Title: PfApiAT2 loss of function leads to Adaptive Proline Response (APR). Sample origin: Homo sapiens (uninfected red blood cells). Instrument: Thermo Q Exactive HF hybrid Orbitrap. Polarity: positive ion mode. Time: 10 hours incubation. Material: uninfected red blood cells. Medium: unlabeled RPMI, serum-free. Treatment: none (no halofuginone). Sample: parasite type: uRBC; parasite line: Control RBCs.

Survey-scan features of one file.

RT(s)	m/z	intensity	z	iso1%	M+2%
835	721.620	8.4e5	-	-	-
835	794.735	6.9e5	1	42	-
835	754.296	5.7e5	2	69	-
835	754.496	5.3e5	-	-	-
835	794.469	5.0e5	-	-	-
835	720.619	5.0e5	-	-	-
835	718.473	4.8e5	-	-	-
835	722.431	4.4e5	3	78	-
835	631.168	4.2e5	-	-	-
835	795.997	3.8e5	-	-	-
835	756.046	3.7e5	-	-	-
835	792.470	2.5e5	-	-	-
836	796.419	7.4e5	-	-	-
836	794.268	5.7e5	-	-	-
836	719.190	5.7e5	-	-	-
836	722.241	5.5e5	-	-	-
836	758.248	3.9e5	-	-	-
836	759.994	2.6e5	-	-	-
836	756.448	1.2e6	-	-	-
836	756.397	1.2e6	-	-	-
836	756.302	5.3e5	-	-	-
836	798.523	5.2e5	-	-	-
836	793.835	4.7e5	-	-	-
836	686.362	3.9e5	-	-	-
836	718.715	3.0e5	-	-	-
836	793.363	2.8e5	-	-	-
836	720.287	6.7e5	-	-	-
836	798.315	6.6e5	-	-	-
836	658.917	6.5e5	-	-	-
836	631.252	5.7e5	-	-	-
836	754.550	4.4e5	-	-	-
836	719.237	4.2e5	-	-	-
836	753.498	3.9e5	-	-	-
836	690.363	3.1e5	-	-	-
836	754.647	2.9e5	-	-	-
836	688.274	6.3e5	-	-	-
836	716.285	3.8e5	-	-	-
836	656.697	2.5e5	-	-	-
837	794.575	7.2e5	-	-	-
837	793.105	4.2e5	-	-	-
837	799.419	4.2e5	-	-	-
837	793.312	3.2e5	-	-	-
837	722.096	2.8e5	-	-	-
837	719.857	2.7e5	-	-	-
837	688.364	1.2e6	-	-	-
837	688.774	1.0e6	-	-	-
837	794.788	7.8e5	-	-	-
837	793.947	5.9e5	1	72	-
837	793.150	3.7e5	-	-	-
837	795.209	3.5e5	-	-	-
837	794.522	3.2e5	1	60	-
837	658.653	1.2e6	-	-	-
837	720.522	7.5e5	-	-	-
837	798.367	6.3e5	-	-	-
837	796.051	5.2e5	-	-	-
837	794.894	5.2e5	-	-	-
837	796.634	4.0e5	-	-	-
837	759.197	3.8e5	-	-	-
837	759.297	3.0e5	-	-	-
837	753.396	2.8e5	-	-	-
838	719.284	9.4e5	-	-	-
838	794.368	4.4e5	-	-	-
838	753.596	3.8e5	-	-	-
838	754.148	3.0e5	-	-	-
838	719.571	2.9e5	-	-	-
838	686.315	2.8e5	-	-	-
838	686.453	2.4e5	-	-	-
838	720.476	7.0e5	-	-	-
838	757.700	6.9e5	-	-	-
838	658.740	6.7e5	-	-	-
838	719.095	6.1e5	-	-	-
838	755.247	4.9e5	-	-	-
838	721.667	4.8e5	-	-	-
838	756.846	4.3e5	-	-	-
838	687.861	4.1e5	-	-	-
838	795.682	3.6e5	-	-	-
838	796.005	3.6e5	-	-	-
838	797.999	3.1e5	-	-	-
838	799.892	2.9e5	-	-	-
838	755.449	2.4e5	-	-	-
838	689.455	2.4e5	-	-	-
838	796.314	7.0e5	-	-	-
838	797.786	3.6e5	-	-	-
838	795.632	3.5e5	-	-	-
838	755.796	3.5e5	-	-	-
838	796.473	2.6e5	-	-	-
838	794.043	2.4e5	-	-	-
838	688.728	1.1e6	-	-	-
838	719.046	5.7e5	-	-	-
838	754.345	5.0e5	-	-	-
838	753.797	4.1e5	-	-	-
838	719.147	3.5e5	-	-	-
839	794.682	5.5e5	-	-	-
839	793.421	4.8e5	-	-	-
839	753.698	4.6e5	-	-	-
839	753.542	3.6e5	-	-	-
839	752.694	3.0e5	-	-	-
839	799.844	2.7e5	-	-	-
839	722.190	6.9e5	-	-	-
839	793.204	6.3e5	-	-	-
839	793.997	4.3e5	-	-	-
839	719.669	4.0e5	-	-	-
839	687.727	3.7e5	-	-	-
839	753.897	3.1e5	-	-	-
839	753.498	2.9e5	-	-	-
839	788.859	2.9e5	-	-	-
839	796.681	2.6e5	-	-	-
839	799.046	2.4e5	-	-	-
839	797.474	1.1e6	-	-	-
839	688.865	5.0e5	-	-	-
839	760.049	3.0e5	-	-	-
839	753.093	2.9e5	-	-	-
839	796.524	7.1e5	-	-	-
839	796.155	7.0e5	-	-	-
839	720.335	4.8e5	-	-	-
839	794.843	4.8e5	-	-	-
839	720.381	4.7e5	-	-	-
840	794.996	4.4e5	-	-	-
840	723.329	3.2e5	-	-	-
840	792.358	2.7e5	-	-	-
840	753.597	5.4e5	-	-	-
840	758.099	3.9e5	-	-	-
840	794.155	3.7e5	-	-	-
840	689.319	2.8e5	-	-	-
840	657.915	2.8e5	-	-	-
840	752.645	2.6e5	-	-	-
840	753.747	2.4e5	-	-	-
840	720.429	6.7e5	-	-	-
840	798.210	6.0e5	-	-	-
840	631.378	3.6e5	-	-	-
840	719.140	3.5e5	-	-	-
840	719.333	3.2e5	-	-	-
840	795.734	2.5e5	-	-	-
841	758.347	7.4e5	-	-	-
841	755.148	7.0e5	-	-	-
841	758.449	4.7e5	-	-	-
841	687.814	4.2e5	-	-	-
841	751.390	4.1e5	-	-	-
841	754.948	3.7e5	-	-	-
841	722.619	2.7e5	-	-	-
841	758.699	2.6e5	-	-	-
841	722.380	5.2e5	-	-	-
841	719.236	4.5e5	-	-	-
841	631.168	4.0e5	-	-	-
841	720.670	3.6e5	-	-	-
841	797.683	3.1e5	-	-	-
841	752.546	2.6e5	-	-	-
841	689.681	2.3e5	-	-	-
841	755.903	2.3e5	-	-	-
841	756.449	7.6e5	-	-	-
841	720.572	4.5e5	-	-	-
841	720.952	3.8e5	-	-	-
841	756.200	3.6e5	2	102	-
841	754.845	3.3e5	-	-	-
841	792.368	2.6e5	-	-	-
841	657.997	2.6e5	-	-	-
841	658.741	8.1e5	-	-	-
841	754.399	5.8e5	1	52	-
841	718.667	3.2e5	-	-	-
842	758.499	7.1e5	-	-	-
842	687.636	3.9e5	-	-	-
842	721.717	3.5e5	-	-	-
842	757.799	3.3e5	-	-	-
842	755.849	3.3e5	-	-	-
842	755.745	2.9e5	-	-	-
842	793.261	2.5e5	-	-	-
842	720.906	3.8e5	-	-	-
842	755.648	3.5e5	-	-	-
842	756.753	3.5e5	-	-	-
842	688.319	7.0e5	-	-	-
842	797.945	4.8e5	-	-	-
842	721.048	1.4e6	-	-	-
842	757.049	1.3e6	1	26	-
842	688.273	5.9e5	-	-	-
842	758.400	5.7e5	-	-	-
842	797.632	5.6e5	-	-	-
842	719.149	5.5e5	-	-	-
842	793.891	5.4e5	-	-	-
842	686.678	4.5e5	-	-	-
842	794.947	4.4e5	-	-	-
842	793.317	4.2e5	-	-	-
842	718.429	4.1e5	-	-	-
842	720.236	4.1e5	-	-	-
842	687.678	3.9e5	2	50	-
842	754.898	3.6e5	-	-	-
842	792.157	3.2e5	-	-	-
842	753.699	3.1e5	-	-	-
842	722.291	3.1e5	-	-	-
842	718.528	3.1e5	-	-	-
842	797.895	2.9e5	-	-	-
842	795.840	2.6e5	-	-	-
842	788.358	2.6e5	-	-	-
843	719.043	3.6e5	3	66	-
843	795.997	3.6e5	-	-	-
843	755.695	3.5e5	-	-	-
843	755.799	3.5e5	-	-	-
843	792.892	2.6e5	-	-	-
843	722.238	8.0e5	-	-	-
843	720.617	5.4e5	-	-	-
843	722.144	3.3e5	-	-	-
843	751.198	2.7e5	-	-	-
843	792.470	2.4e5	-	-	-
843	760.197	2.3e5	-	-	-
843	760.346	2.3e5	-	-	-
843	658.524	6.8e5	-	-	-
843	754.346	3.5e5	-	-	-
843	758.998	3.0e5	-	-	-
843	689.544	3.0e5	-	-	-
843	795.680	2.8e5	-	-	-
843	719.810	2.8e5	-	-	-
843	753.449	2.4e5	-	-	-
843	755.048	6.0e5	-	-	-
843	794.163	4.5e5	-	-	-
843	658.480	4.5e5	-	-	-
843	718.472	4.4e5	-	-	-
843	718.996	3.2e5	-	-	-
843	796.364	3.0e5	-	-	-
843	753.643	2.3e5	-	-	-
844	721.525	1.2e6	-	-	-
844	758.300	4.6e5	-	-	-
844	658.872	4.4e5	-	-	-
844	754.643	4.2e5	1	59	-
844	722.475	3.8e5	-	-	-
844	756.797	2.9e5	-	-	-
844	798.525	2.6e5	-	-	-
844	758.547	4.1e5	-	-	-
844	788.705	3.0e5	-	-	-
844	796.787	9.9e5	-	-	-
844	688.819	6.0e5	-	-	-
844	798.258	4.8e5	-	-	-
844	688.956	2.3e5	-	-	-
845	754.544	5.0e5	-	-	-
845	658.828	4.5e5	-	-	-
845	754.997	4.4e5	-	-	-
845	756.648	3.6e5	-	-	-
845	758.198	7.1e5	-	-	-
845	720.998	4.2e5	-	-	-
845	723.140	3.9e5	-	-	-
845	756.246	3.8e5	-	-	-
845	795.474	3.6e5	-	-	-
845	719.094	3.6e5	-	-	-
845	687.726	3.5e5	-	-	-
845	793.839	2.9e5	-	-	-
845	718.379	2.8e5	-	-	-
845	723.905	2.4e5	-	-	-
845	721.004	4.9e5	-	-	-
845	793.260	4.2e5	-	-	-
845	658.915	3.1e5	-	-	-
845	719.049	2.7e5	-	-	-
845	631.250	2.4e5	-	-	-
845	687.909	2.4e5	-	-	-
845	751.342	3.0e5	-	-	-
845	796.368	2.8e5	-	-	-
845	795.629	2.3e5	-	-	-
846	754.948	6.1e5	-	-	-
846	798.050	5.1e5	-	-	-
846	794.682	3.5e5	-	-	-
846	794.423	2.4e5	-	-	-
846	755.348	2.9e5	-	-	-
846	794.521	2.3e5	-	-	-
846	689.682	5.7e5	-	-	-
846	795.419	3.9e5	-	-	-
846	631.210	3.5e5	-	-	-
846	796.523	3.0e5	-	-	-
846	719.236	3.0e5	-	-	-
846	689.500	2.6e5	-	-	-
847	794.051	3.8e5	1	62	-
847	794.265	2.9e5	-	-	-
847	720.712	2.3e5	-	-	-
847	757.897	2.3e5	-	-	-
847	751.295	2.3e5	-	-	-
847	721.094	1.1e6	3	163	-
847	688.819	6.1e5	-	-	-
847	796.210	5.0e5	-	-	-
847	720.429	4.4e5	-	-	-
847	794.837	3.6e5	-	-	-
847	794.896	3.1e5	-	-	-
847	755.248	3.1e5	-	-	-
847	722.522	2.6e5	-	-	-
847	753.598	2.2e5	-	-	-
847	759.397	2.9e5	-	-	-
847	793.154	2.6e5	1	80	-
847	759.297	2.5e5	-	-	-
847	755.847	2.5e5	-	-	-
848	788.706	6.4e5	-	-	-
848	214.081	4.0e5	-	-	-
848	687.680	3.5e5	-	-	-
848	794.734	3.5e5	-	-	-
848	690.180	3.2e5	-	-	-
848	796.102	2.8e5	-	-	-
848	689.409	2.8e5	-	-	-
848	723.094	2.6e5	-	-	-
848	759.549	2.4e5	-	-	-
848	796.052	2.2e5	-	-	-
848	798.207	4.7e5	-	-	-
848	788.806	4.1e5	-	-	-
848	689.452	2.6e5	-	-	-
848	722.475	3.2e5	-	-	-
848	788.756	3.0e5	-	-	-
848	757.948	2.5e5	-	-	-
848	759.845	2.4e5	-	-	-
848	758.298	4.3e5	-	-	-
848	758.148	4.2e5	2	67	-
848	755.046	3.7e5	-	-	-
848	687.862	3.1e5	-	-	-
848	793.995	2.9e5	-	-	-
848	687.955	2.5e5	-	-	-
848	797.683	2.4e5	-	-	-
848	799.103	2.3e5	-	-	-
849	722.287	6.0e5	1	33	-
849	754.449	3.2e5	-	-	-
849	798.684	2.3e5	-	-	-
849	759.047	2.3e5	-	-	-
849	754.996	3.7e5	-	-	-
849	754.396	2.5e5	-	-	-
849	759.347	2.5e5	-	-	-
849	658.870	2.3e5	-	-	-
849	760.247	2.3e5	-	-	-
849	688.365	8.0e5	1	35	-
849	794.996	3.2e5	-	-	-
849	720.569	3.2e5	-	-	-
849	798.473	2.9e5	-	-	-
849	758.197	2.7e5	-	-	-
849	788.908	2.6e5	-	-	-
849	799.363	2.4e5	-	-	-
849	720.378	2.4e5	-	-	-
849	797.998	3.0e5	-	-	-
849	756.346	2.8e5	-	-	-
849	793.102	2.7e5	-	-	-
850	721.190	1.7e6	-	-	-
850	755.099	6.0e5	-	-	-
850	758.098	3.4e5	2	109	-
850	798.420	3.1e5	-	-	-
850	722.142	2.8e5	-	-	-
850	721.670	2.8e5	-	-	-
850	751.386	2.5e5	-	-	-
850	794.364	2.5e5	-	-	-
850	758.500	3.7e5	-	-	-
851	751.197	2.9e5	-	-	-
851	689.500	2.5e5	-	-	-
851	788.658	2.4e5	-	-	-
851	759.547	2.4e5	-	-	-
851	794.788	2.9e5	-	-	-
852	756.597	4.5e5	-	-	-
852	754.346	3.0e5	1	48	-
852	796.421	2.7e5	-	-	-
852	631.210	2.6e5	-	-	-
852	788.607	2.6e5	-	-	-
852	794.891	2.3e5	-	-	-
852	688.500	9.2e5	-	-	-
852	788.758	3.3e5	-	-	-
852	794.316	3.3e5	-	-	-
852	796.366	2.3e5	-	-	-
852	758.549	3.7e5	-	-	-
852	758.248	2.9e5	-	-	-
852	788.558	2.8e5	-	-	-
852	721.477	8.5e5	-	-	-
852	756.546	3.0e5	-	-	-
852	717.236	2.9e5	-	-	-
852	717.144	2.8e5	-	-	-
852	797.890	2.6e5	-	-	-
853	751.245	3.9e5	-	-	-
853	752.437	2.7e5	-	-	-
853	788.909	2.7e5	-	-	-
853	688.637	6.4e5	-	-	-
853	688.363	4.4e5	2	46	-
853	798.315	3.7e5	1	56	-
853	688.728	3.4e5	-	-	-
853	758.300	3.1e5	-	-	-
853	793.944	2.9e5	-	-	-
853	658.827	2.8e5	-	-	-
853	722.191	2.6e5	-	-	-
853	797.840	2.4e5	-	-	-
853	789.059	3.8e5	-	-	-
853	788.959	3.4e5	-	-	-
853	756.349	2.5e5	-	-	-
854	758.499	4.0e5	-	-	-
854	799.784	2.7e5	-	-	-
854	719.095	2.5e5	-	-	-
854	797.948	2.4e5	-	-	-
854	754.243	2.3e5	-	-	-
854	689.272	2.7e5	-	-	-
854	658.741	2.4e5	-	-	-
854	756.647	2.6e5	-	-	-
854	686.051	2.6e5	-	-	-
855	758.698	3.8e5	-	-	-
855	787.907	2.3e5	-	-	-
855	716.462	2.3e5	-	-	-
855	796.157	3.3e5	-	-	-
855	759.946	2.7e5	-	-	-
856	788.557	2.8e5	-	-	-
856	722.333	4.9e5	-	-	-
856	788.758	3.7e5	-	-	-
856	215.089	2.9e5	-	-	-
857	788.709	2.9e5	-	-	-
857	796.734	2.9e5	-	-	-
857	788.157	2.8e5	-	-	-
857	751.294	3.9e5	-	-	-
857	214.100	3.8e5	-	-	-
857	750.482	3.1e5	-	-	-
